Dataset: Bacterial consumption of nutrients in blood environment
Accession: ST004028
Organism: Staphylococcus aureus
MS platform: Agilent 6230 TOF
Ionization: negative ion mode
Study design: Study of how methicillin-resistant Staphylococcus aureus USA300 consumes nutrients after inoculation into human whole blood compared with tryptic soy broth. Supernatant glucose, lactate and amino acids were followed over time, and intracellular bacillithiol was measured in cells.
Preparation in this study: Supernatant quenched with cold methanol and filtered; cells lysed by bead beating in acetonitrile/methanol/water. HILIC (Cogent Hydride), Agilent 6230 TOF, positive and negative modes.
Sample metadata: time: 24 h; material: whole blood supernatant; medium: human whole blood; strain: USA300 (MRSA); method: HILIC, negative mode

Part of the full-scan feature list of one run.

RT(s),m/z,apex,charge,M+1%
635,220.946,1.4e4,-,-
635,508.789,6.1e3,-,-
636,490.817,1.0e4,-,-
636,386.054,8.3e3,-,-
638,251.100,6.3e3,-,-
639,356.181,1.1e4,-,-
639,1022.619,8.1e3,1,72
639,226.056,7.0e3,-,-
639,211.084,6.8e3,-,-
640,196.024,6.8e3,-,-
640,326.186,6.4e3,-,-
641,250.129,9.8e3,-,-
642,90.137,1.2e4,-,-
642,177.063,6.6e3,-,-
642,678.789,5.9e3,-,-
643,253.096,7.5e3,-,-
643,296.977,6.3e3,-,-
645,223.047,1.1e4,-,-
645,560.804,6.6e3,-,-
646,172.951,7.7e3,-,-
647,260.998,8.5e3,-,-
647,480.133,6.5e3,-,-
648,239.016,2.2e4,-,-
648,154.973,1.5e4,-,-
648,340.066,8.0e3,-,-
648,286.028,7.2e3,-,-
649,298.151,1.2e4,-,-
649,253.093,7.6e3,-,-
649,712.760,6.5e3,-,-
649,296.976,6.1e3,-,-
651,351.090,7.1e3,-,-
652,321.081,2.4e4,1,20
652,366.138,1.6e4,-,-
652,217.016,7.4e3,-,-
652,207.085,6.3e3,-,-
653,204.089,7.6e3,-,-
653,270.880,7.0e3,-,-
654,266.935,1.5e4,-,-
654,155.006,8.0e3,-,-
654,248.040,7.6e3,-,-
654,780.743,6.1e3,-,-
655,694.777,8.7e3,1,34
656,558.804,1.0e4,-,-
656,211.081,6.8e3,-,-
656,301.993,6.3e3,-,-
656,722.779,6.2e3,-,-
657,280.111,1.0e4,-,-
657,217.013,7.3e3,-,-
659,186.917,1.5e4,-,-
659,269.087,1.2e4,-,-
659,397.080,1.1e4,-,-
659,152.992,6.0e3,-,-
660,206.961,8.2e3,-,-
661,337.076,2.5e4,1,19
661,626.791,1.1e4,-,-
661,111.861,9.8e3,-,-
662,678.802,9.1e3,-,-
663,772.790,1.0e4,1,32
663,57.976,9.5e3,-,-
663,628.792,7.7e3,-,-
663,696.777,7.1e3,-,-
665,90.134,1.3e4,-,-
665,406.855,9.7e3,-,-
666,746.786,7.4e3,-,-
667,474.842,1.1e4,-,-
667,111.870,1.1e4,-,-
668,296.099,1.4e4,-,-
668,254.904,1.2e4,-,-
668,542.829,9.5e3,-,-
668,830.747,6.1e3,-,-
669,220.945,1.4e4,-,-
669,762.329,8.8e3,1,49
670,620.843,1.6e4,-,-
670,322.893,1.3e4,-,-
670,688.829,1.2e4,-,-
671,1038.005,8.4e3,-,-
671,756.811,7.3e3,-,-
671,612.815,6.8e3,-,-
672,364.087,3.3e4,-,-
672,748.313,1.9e4,1,41
672,657.295,1.8e4,1,35
672,286.032,7.4e3,-,-
672,544.829,6.1e3,-,-
673,647.266,2.7e4,1,36
673,610.816,1.1e4,-,-
673,758.342,1.0e4,-,-
673,762.763,8.5e3,-,-
673,840.767,6.5e3,-,-
673,712.340,6.4e3,-,-
674,468.895,2.2e4,1,20
674,262.912,6.2e3,-,-
675,732.318,8.8e3,-,-
676,256.902,7.2e3,-,-
676,196.026,6.0e3,-,-
677,682.326,1.5e4,1,36
677,796.318,8.0e3,1,44
677,1037.992,7.0e3,-,-
677,188.915,7.0e3,-,-
677,310.115,7.0e3,-,-
677,334.928,6.8e3,-,-
678,378.102,2.8e4,-,-
678,153.975,6.7e3,-,-
680,198.953,1.1e4,-,-
680,188.968,9.3e3,-,-
680,216.020,8.3e3,-,-
682,268.053,2.0e4,-,-
682,775.325,1.3e4,1,41
682,306.013,9.9e3,-,-
683,239.040,1.6e4,-,-
683,155.061,1.4e4,-,-
683,214.010,7.3e3,-,-
683,164.954,6.9e3,-,-
683,212.015,6.7e3,-,-
684,274.951,1.5e4,-,-
684,265.940,9.8e3,-,-
684,252.051,7.1e3,-,-
684,238.022,6.6e3,-,-
685,284.007,8.1e3,-,-
686,262.089,2.4e4,-,-
686,662.827,6.8e3,-,-
687,182.986,1.2e4,-,-
687,594.841,9.2e3,-,-
687,194.100,8.2e3,-,-
687,155.055,7.8e3,-,-
688,279.076,1.5e4,-,-
688,141.985,1.2e4,-,-
689,280.915,1.2e4,-,-
689,324.893,6.2e3,-,-
690,217.019,9.0e3,-,-
690,219.956,6.5e3,-,-
690,196.022,5.9e3,-,-
691,267.056,2.7e4,-,-
691,199.068,1.6e4,-,-
691,458.868,1.1e4,-,-
691,730.814,5.9e3,-,-
692,536.883,2.0e4,-,-
692,604.868,1.3e4,-,-
692,672.851,7.8e3,-,-
692,178.942,6.3e3,-,-
693,136.987,3.3e4,-,-
693,238.931,1.7e4,-,-
693,198.957,9.6e3,-,-
693,526.855,9.3e3,-,-
693,240.929,7.6e3,-,-
693,324.897,6.3e3,-,-
694,172.947,1.7e4,-,-
694,452.921,1.5e4,-,-
694,390.881,1.2e4,-,-
694,374.906,8.9e3,-,-
694,746.792,7.3e3,-,-
694,392.882,7.0e3,-,-
694,588.890,6.4e3,-,-
695,442.894,7.2e3,-,-
695,262.918,6.1e3,-,-
696,306.919,1.3e4,-,-
697,104.953,2.4e4,-,-
697,223.045,2.4e4,-,-
697,286.026,2.2e4,-,-
697,96.969,2.2e4,-,-
697,255.960,2.1e4,-,-
697,250.129,8.5e3,-,-
697,268.972,6.4e3,-,-
697,127.986,6.2e3,-,-
698,194.974,2.6e4,-,-
698,318.116,2.2e4,-,-
698,160.955,1.4e4,-,-
698,421.145,1.4e4,-,-
698,375.136,9.4e3,-,-
698,270.053,8.4e3,-,-
698,443.131,8.3e3,-,-
698,246.938,7.0e3,-,-
699,256.956,2.8e4,-,-
699,313.183,2.4e4,-,-
699,297.045,2.0e4,-,-
699,349.060,1.4e4,-,-
699,348.902,1.1e4,-,-
699,417.048,1.1e4,-,-
699,501.007,1.0e4,-,-
699,342.999,1.0e4,-,-
699,568.995,8.3e3,-,-
699,344.990,8.0e3,-,-
699,636.982,7.1e3,-,-
700,274.949,3.3e4,-,-
700,283.008,2.7e4,1,28
700,145.096,2.3e4,-,-
700,220.954,2.0e4,1,27
700,90.136,1.4e4,-,-
700,159.063,1.3e4,-,-
700,334.933,1.1e4,-,-
700,288.947,1.1e4,-,-
700,365.035,1.1e4,-,-
700,224.996,1.1e4,-,-
700,205.965,1.0e4,-,-
700,433.021,8.5e3,-,-
700,191.102,8.4e3,-,-
700,152.990,7.4e3,-,-
700,360.985,7.2e3,-,-
700,289.060,7.2e3,-,-
700,485.032,7.0e3,-,-
700,168.077,6.5e3,-,-
700,277.001,6.3e3,-,-
700,242.022,6.1e3,-,-
701,124.990,2.3e4,-,-
701,145.044,2.1e4,-,-
701,156.962,1.9e4,-,-
701,286.950,1.8e4,-,-
701,339.217,1.4e4,1,30
701,89.024,1.3e4,-,-
701,176.945,1.2e4,-,-
701,157.008,1.2e4,-,-
701,111.872,1.2e4,-,-
701,248.040,1.1e4,-,-
701,178.944,1.0e4,-,-
701,1037.994,9.0e3,-,-
701,177.062,6.6e3,-,-
701,241.087,6.4e3,-,-
702,203.966,1.2e4,-,-
702,192.974,1.1e4,-,-
702,224.948,8.0e3,-,-
702,219.959,7.6e3,-,-
703,325.183,3.0e4,1,24
703,297.151,1.5e4,-,-
703,226.045,1.3e4,-,-
703,113.621,9.5e3,-,-
703,1038.017,8.3e3,-,-
704,182.029,2.9e4,-,-
704,135.970,2.8e4,-,-
704,549.079,2.7e4,1,21
704,155.007,2.7e4,-,-
704,274.176,2.4e4,-,-
704,136.864,2.0e4,-,-
704,493.016,1.7e4,-,-
704,605.142,1.1e4,1,27
704,517.256,7.0e3,1,48
704,462.878,6.6e3,-,-
705,291.166,2.9e4,1,17
705,362.939,1.4e4,-,-
705,176.843,1.1e4,-,-
705,150.946,8.2e3,-,-
705,259.952,8.0e3,-,-
705,63.988,6.1e3,-,-
706,264.147,3.4e4,1,19
706,983.992,2.7e4,-,-
706,190.928,2.6e4,-,-
706,160.975,2.3e4,-,-
706,153.973,2.1e4,-,-
706,294.950,2.0e4,-,-
706,134.948,1.6e4,-,-
706,148.951,1.4e4,-,-
706,398.907,6.6e3,-,-
707,119.946,3.0e4,-,-
707,103.976,2.9e4,-,-
707,172.940,2.5e4,-,-
707,272.956,2.3e4,-,-
707,164.835,1.6e4,-,-
707,424.904,1.3e4,-,-
707,182.894,8.8e3,-,-
707,330.924,8.1e3,-,-
707,470.901,6.6e3,-,-
707,340.942,6.0e3,-,-
708,180.895,2.1e4,-,-
708,495.303,1.5e4,-,-
708,326.907,1.1e4,-,-
708,121.944,1.1e4,-,-
708,320.888,8.2e3,-,-
708,339.201,7.8e3,-,-
709,126.881,1.3e4,-,-
709,592.839,6.3e3,-,-
710,174.859,8.8e3,-,-
710,128.877,8.2e3,-,-
710,720.304,6.0e3,-,-
711,508.872,1.0e4,-,-
713,356.921,2.1e4,-,-
713,718.303,1.1e4,1,39
713,278.911,8.8e3,-,-
713,628.804,7.5e3,-,-
713,136.903,6.3e3,-,-
713,716.785,6.2e3,-,-
714,440.886,1.7e4,-,-
714,258.921,1.7e4,-,-
714,586.822,9.7e3,-,-
714,456.863,9.5e3,-,-
714,560.824,8.3e3,-,-
714,402.913,8.0e3,-,-
714,145.973,7.5e3,-,-
714,524.846,7.1e3,-,-
714,654.807,7.0e3,-,-
714,592.829,6.1e3,-,-
715,554.858,9.1e3,-,-
716,476.858,1.3e4,-,-
716,294.886,1.1e4,-,-
716,518.837,9.4e3,-,-
716,216.946,8.6e3,-,-
716,700.797,7.9e3,-,-
716,612.827,7.9e3,-,-
716,191.944,7.3e3,-,-
716,690.784,6.5e3,-,-
717,570.844,1.6e4,-,-
717,544.844,1.1e4,-,-
717,638.820,8.3e3,-,-
717,169.871,6.1e3,-,-
718,178.963,1.4e4,-,-
718,182.890,7.6e3,-,-
718,658.823,6.3e3,-,-
719,648.797,7.6e3,-,-
721,90.136,1.1e4,-,-
721,300.923,9.0e3,-,-
721,259.949,8.5e3,-,-
721,362.875,8.2e3,-,-
721,492.842,6.9e3,-,-
721,430.866,6.7e3,-,-
722,388.879,1.2e4,-,-
722,145.972,8.1e3,-,-
722,716.780,6.6e3,-,-
722,250.949,6.6e3,-,-
722,259.947,6.5e3,-,-
722,231.956,6.1e3,-,-
722,497.303,6.1e3,-,-
722,220.959,6.1e3,-,-
722,522.855,6.0e3,-,-
723,1022.628,8.4e3,-,-
724,258.929,1.9e4,-,-
724,326.912,1.1e4,-,-
724,318.915,9.6e3,-,-
724,267.938,7.0e3,-,-
724,522.321,6.1e3,-,-
725,268.935,1.1e4,-,-
725,1038.005,7.5e3,-,-
725,386.894,6.0e3,-,-
726,400.903,6.6e3,-,-
727,188.893,2.7e4,-,-
727,248.850,2.1e4,-,-
727,246.852,2.0e4,-,-
727,140.867,1.9e4,-,-
727,192.887,1.5e4,-,-
727,198.924,1.1e4,-,-
727,192.924,8.5e3,-,-
727,186.855,8.2e3,-,-
727,195.853,7.9e3,-,-
727,252.901,7.5e3,-,-
727,328.883,6.9e3,-,-
727,324.759,6.1e3,-,-
728,190.889,1.8e4,-,-
728,197.852,9.7e3,-,-
728,199.849,8.4e3,-,-
728,146.904,7.3e3,-,-
728,252.843,6.0e3,-,-
729,402.910,1.1e4,1,34
729,392.894,1.0e4,-,-
729,590.834,9.7e3,-,-
729,262.934,9.2e3,-,-
729,330.917,6.4e3,-,-
729,532.863,5.9e3,-,-
730,418.892,2.8e4,-,-
730,616.833,9.7e3,-,-
730,984.994,6.3e3,-,-
732,305.918,9.0e3,-,-
732,694.787,7.4e3,-,-
734,258.936,1.8e4,-,-
734,408.875,1.1e4,-,-
734,460.875,8.2e3,-,-
735,420.892,7.3e3,-,-
736,606.816,1.3e4,-,-
736,111.863,7.8e3,-,-
736,424.897,7.3e3,-,-
736,112.038,7.1e3,-,-
737,284.929,2.7e4,-,-
740,522.849,9.4e3,-,-
740,652.803,6.9e3,-,-
740,254.928,6.8e3,-,-
741,632.815,1.4e4,-,-
741,622.806,7.3e3,-,-
741,720.786,7.3e3,-,-
742,564.830,1.5e4,-,-
742,548.848,1.3e4,-,-
742,538.833,1.1e4,-,-
743,668.789,6.9e3,-,-
744,258.934,1.9e4,-,-
744,90.131,1.0e4,-,-
744,674.801,1.0e4,-,-
744,340.924,7.0e3,-,-
744,283.935,6.7e3,-,-
744,654.803,6.6e3,-,-
744,360.913,6.3e3,-,-
745,1021.611,1.1e4,-,-
745,234.946,7.8e3,-,-
747,502.858,2.3e4,-,-
747,298.937,1.0e4,-,-
747,678.802,6.5e3,-,-
747,658.816,6.1e3,-,-
748,736.771,7.3e3,-,-
749,1037.990,9.3e3,-,-
751,175.960,1.6e4,-,-
751,294.939,7.9e3,-,-
751,419.893,7.2e3,-,-
751,189.952,6.0e3,-,-
754,486.877,1.7e4,-,-
755,90.134,9.5e3,-,-
756,542.846,6.6e3,-,-
756,622.812,6.4e3,-,-
